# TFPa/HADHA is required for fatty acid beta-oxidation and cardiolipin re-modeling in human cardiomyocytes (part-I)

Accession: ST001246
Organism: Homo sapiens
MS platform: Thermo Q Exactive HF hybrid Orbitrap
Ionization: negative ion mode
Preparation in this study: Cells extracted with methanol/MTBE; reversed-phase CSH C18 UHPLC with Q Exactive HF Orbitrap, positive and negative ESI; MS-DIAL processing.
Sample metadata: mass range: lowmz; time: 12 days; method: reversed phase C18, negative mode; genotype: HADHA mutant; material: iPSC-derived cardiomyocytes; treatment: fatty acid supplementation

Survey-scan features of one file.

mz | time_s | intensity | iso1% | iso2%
127.0001 | 223 | 8.2e5 | - | -
421.3094 | 223 | 5.0e5 | 26 | 26
831.5042 | 223 | 2.4e5 | - | -
121.0395 | 223 | 2.2e5 | - | -
111.0188 | 223 | 1.5e5 | - | -
211.2269 | 223 | 1.4e5 | - | -
881.5203 | 223 | 7.4e5 | 51 | 18
212.1283 | 224 | 6.4e5 | - | -
141.0000 | 224 | 4.8e5 | 5 | -
869.5352 | 224 | 3.2e5 | 67 | -
832.5079 | 224 | 1.3e5 | - | -
877.5220 | 224 | 1.4e5 | - | -
134.0348 | 225 | 1.8e5 | - | -
794.5102 | 225 | 4.0e5 | - | -
212.0557 | 225 | 2.4e5 | - | -
719.4877 | 226 | 3.4e5 | 39 | -
857.5199 | 227 | 3.8e5 | 56 | -
1152.2093 | 227 | 3.2e5 | 43 | -
127.9685 | 227 | 2.4e5 | - | -
311.1688 | 227 | 2.0e5 | - | -
1162.6973 | 227 | 1.9e5 | 82 | -
128.0800 | 227 | 1.5e5 | - | -
425.3063 | 227 | 5.8e5 | 32 | -
134.8935 | 227 | 3.6e5 | - | -
508.3497 | 227 | 2.5e5 | 38 | -
919.4448 | 227 | 1.6e5 | - | -
215.8993 | 228 | 1.4e5 | - | -
805.4885 | 228 | 3.2e5 | 69 | -
146.9649 | 229 | 7.2e5 | - | -
122.0347 | 229 | 2.5e5 | - | -
212.9257 | 229 | 2.0e5 | - | -
395.2656 | 229 | 1.6e5 | - | -
136.0505 | 229 | 1.4e5 | - | -
211.2284 | 229 | 2.0e5 | - | -
148.0506 | 229 | 1.9e5 | - | -
212.1001 | 229 | 1.7e5 | - | -
119.9458 | 229 | 1.7e5 | - | -
158.9381 | 229 | 1.5e5 | - | -
363.3270 | 230 | 7.9e5 | 25 | -
212.1329 | 230 | 7.8e5 | - | -
141.0000 | 230 | 5.1e5 | - | -
907.5362 | 230 | 2.0e5 | 40 | -
778.5160 | 230 | 6.3e5 | 49 | -
777.5779 | 230 | 3.4e5 | 41 | -
519.3482 | 230 | 2.7e5 | - | -
505.3325 | 230 | 2.0e5 | - | -
827.5072 | 231 | 1.6e5 | 62 | -
114.9350 | 231 | 2.7e5 | - | -
134.8935 | 232 | 1.2e6 | - | -
831.5050 | 232 | 7.6e5 | 45 | 11
106.0398 | 232 | 5.0e5 | - | -
120.0555 | 232 | 4.6e5 | - | -
136.8905 | 232 | 3.3e5 | - | -
869.5352 | 232 | 3.2e5 | 62 | -
134.0348 | 232 | 2.5e5 | - | -
198.8797 | 232 | 2.5e5 | - | -
895.4450 | 232 | 2.3e5 | 38 | -
853.4788 | 232 | 2.0e5 | 55 | -
420.3229 | 232 | 1.5e5 | - | -
198.8854 | 232 | 1.5e5 | - | -
208.3500 | 232 | 1.4e5 | - | -
115.9195 | 232 | 7.1e5 | - | -
877.5223 | 232 | 6.7e5 | 52 | 14
118.0398 | 232 | 5.3e5 | - | -
863.5070 | 232 | 1.7e5 | 71 | -
288.0307 | 232 | 1.4e5 | - | -
135.8937 | 232 | 1.4e5 | - | -
880.4968 | 232 | 1.4e5 | - | -
903.5384 | 232 | 1.3e5 | - | -
881.5209 | 233 | 7.1e5 | 59 | -
114.9350 | 233 | 2.1e5 | - | -
156.0557 | 233 | 1.5e5 | - | -
834.5875 | 233 | 1.3e5 | - | -
118.0035 | 234 | 2.1e5 | - | -
434.3384 | 234 | 1.3e5 | - | -
915.6003 | 234 | 3.9e5 | 57 | -
159.0666 | 234 | 1.9e5 | - | -
461.3639 | 234 | 1.5e5 | - | -
829.4783 | 234 | 2.1e5 | - | -
856.4964 | 234 | 1.6e5 | - | -
871.4445 | 235 | 7.0e5 | 64 | 32
839.5068 | 235 | 2.6e5 | 64 | -
193.1305 | 235 | 1.7e5 | - | -
1153.7217 | 235 | 1.6e5 | 62 | -
853.5221 | 235 | 8.7e5 | 44 | 16
212.1291 | 235 | 8.0e5 | - | -
192.8796 | 235 | 3.7e5 | - | -
114.9350 | 235 | 2.5e5 | - | -
192.8853 | 235 | 2.0e5 | - | -
442.3982 | 236 | 4.4e5 | 26 | -
694.5039 | 236 | 2.9e5 | - | -
806.4983 | 236 | 2.4e5 | - | -
907.5357 | 236 | 9.0e5 | 60 | 18
212.0865 | 237 | 9.5e5 | - | -
933.5521 | 237 | 1.7e5 | 49 | -
212.0972 | 237 | 1.6e5 | - | -
915.4786 | 238 | 1.6e5 | - | -
171.0665 | 238 | 1.5e5 | - | -
939.5233 | 238 | 1.0e6 | 50 | 19
845.5358 | 238 | 4.0e5 | 54 | -
389.3422 | 238 | 3.0e5 | - | -
325.3111 | 238 | 1.7e5 | - | -
459.3271 | 239 | 5.4e5 | 36 | -
957.4443 | 239 | 4.7e5 | 67 | 29
871.5501 | 239 | 4.5e5 | 54 | 11
847.5504 | 239 | 4.5e5 | 43 | -
214.3798 | 239 | 3.7e5 | - | -
925.5085 | 239 | 2.5e5 | 68 | -
832.5130 | 239 | 2.4e5 | - | -
214.3864 | 239 | 2.1e5 | - | -
214.6308 | 239 | 2.0e5 | - | -
459.3691 | 239 | 1.5e5 | - | -
590.4195 | 239 | 3.2e5 | 39 | -
445.3536 | 239 | 2.0e5 | 24 | -
212.1320 | 239 | 8.3e5 | - | -
208.3535 | 239 | 1.5e5 | - | -
215.8958 | 239 | 1.5e5 | - | -
114.9350 | 240 | 2.0e5 | - | -
693.4722 | 240 | 1.9e5 | - | -
135.0347 | 240 | 1.6e5 | - | -
782.4988 | 241 | 9.6e5 | 41 | 14
965.5383 | 241 | 6.3e5 | 58 | -
212.9246 | 241 | 1.5e5 | - | -
672.4164 | 241 | 1.3e5 | - | -
983.4607 | 242 | 6.1e5 | 68 | 31
212.0590 | 242 | 3.7e5 | - | -
921.4609 | 242 | 1.5e5 | - | -
212.1005 | 242 | 1.3e5 | - | -
220.8837 | 242 | 5.0e5 | - | -
220.8905 | 242 | 2.5e5 | - | -
221.1346 | 242 | 2.5e5 | - | -
135.0347 | 242 | 1.6e5 | - | -
221.1413 | 242 | 1.5e5 | - | -
212.0523 | 242 | 1.4e5 | - | -
592.4350 | 242 | 1.3e5 | - | -
459.3271 | 243 | 2.6e5 | - | -
897.4599 | 243 | 2.1e5 | 67 | -
951.5226 | 243 | 1.6e5 | 84 | -
508.3753 | 243 | 1.5e5 | - | -
719.5351 | 243 | 4.5e5 | 45 | -
241.0562 | 244 | 2.8e5 | - | -
212.0933 | 244 | 2.5e5 | - | -
223.0278 | 244 | 8.8e5 | - | -
313.0784 | 244 | 6.4e5 | - | -
803.1978 | 244 | 5.1e5 | - | -
804.1990 | 244 | 4.4e5 | 75 | 29
240.0589 | 244 | 3.5e5 | - | -
732.4831 | 244 | 3.1e5 | - | -
114.9350 | 244 | 2.7e5 | - | -
345.3160 | 244 | 2.5e5 | 22 | -
166.0396 | 244 | 2.3e5 | - | -
720.4910 | 244 | 1.9e5 | - | -
149.0085 | 244 | 1.6e5 | - | -
117.0446 | 244 | 1.5e5 | - | -
297.2436 | 244 | 1.4e5 | - | -
619.2964 | 245 | 6.6e5 | 33 | -
830.4974 | 245 | 1.8e5 | 47 | -
473.2826 | 245 | 1.4e5 | - | -
212.0215 | 245 | 4.2e5 | - | -
136.8905 | 245 | 3.4e5 | - | -
666.4511 | 245 | 2.0e5 | - | -
721.5008 | 245 | 1.7e5 | - | -
780.4805 | 245 | 1.5e5 | 27 | -
847.5505 | 246 | 6.3e5 | 51 | -
941.5386 | 246 | 3.2e5 | 49 | -
769.5037 | 246 | 9.1e5 | 46 | -
407.2958 | 246 | 6.3e5 | 26 | -
116.0242 | 246 | 2.3e5 | - | -
211.2272 | 246 | 1.9e5 | - | -
873.5668 | 246 | 1.7e5 | 78 | -
212.9267 | 246 | 1.7e5 | - | -
208.3542 | 246 | 1.3e5 | - | -
719.4881 | 247 | 4.0e5 | - | -
146.9649 | 247 | 3.3e5 | - | -
481.3307 | 247 | 1.6e5 | - | -
711.4486 | 247 | 1.4e5 | - | -
212.0900 | 247 | 4.3e5 | - | -
112.9844 | 247 | 2.1e5 | - | -
393.2955 | 247 | 1.9e5 | - | -
215.8990 | 247 | 1.6e5 | - | -
784.5146 | 248 | 7.6e5 | 59 | -
745.5510 | 249 | 1.1e6 | 46 | -
795.5198 | 249 | 4.5e5 | 54 | -
735.5227 | 249 | 2.5e5 | - | -
202.9868 | 249 | 2.4e5 | - | -
685.5294 | 249 | 1.4e5 | - | -
212.1343 | 249 | 4.6e5 | - | -
119.0239 | 250 | 2.3e5 | - | -
736.5148 | 250 | 1.1e6 | 40 | 11
136.8905 | 250 | 4.3e5 | - | -
722.4992 | 250 | 3.0e5 | 51 | -
836.5456 | 250 | 2.7e5 | - | -
178.0613 | 250 | 1.8e5 | - | -
359.1534 | 250 | 1.5e5 | - | -
675.3907 | 250 | 1.4e5 | - | -
146.0237 | 250 | 1.4e5 | - | -
212.0169 | 251 | 8.2e5 | - | -
127.0001 | 251 | 8.1e5 | - | -
867.5407 | 251 | 2.5e5 | 62 | -
199.1698 | 251 | 2.3e5 | - | -
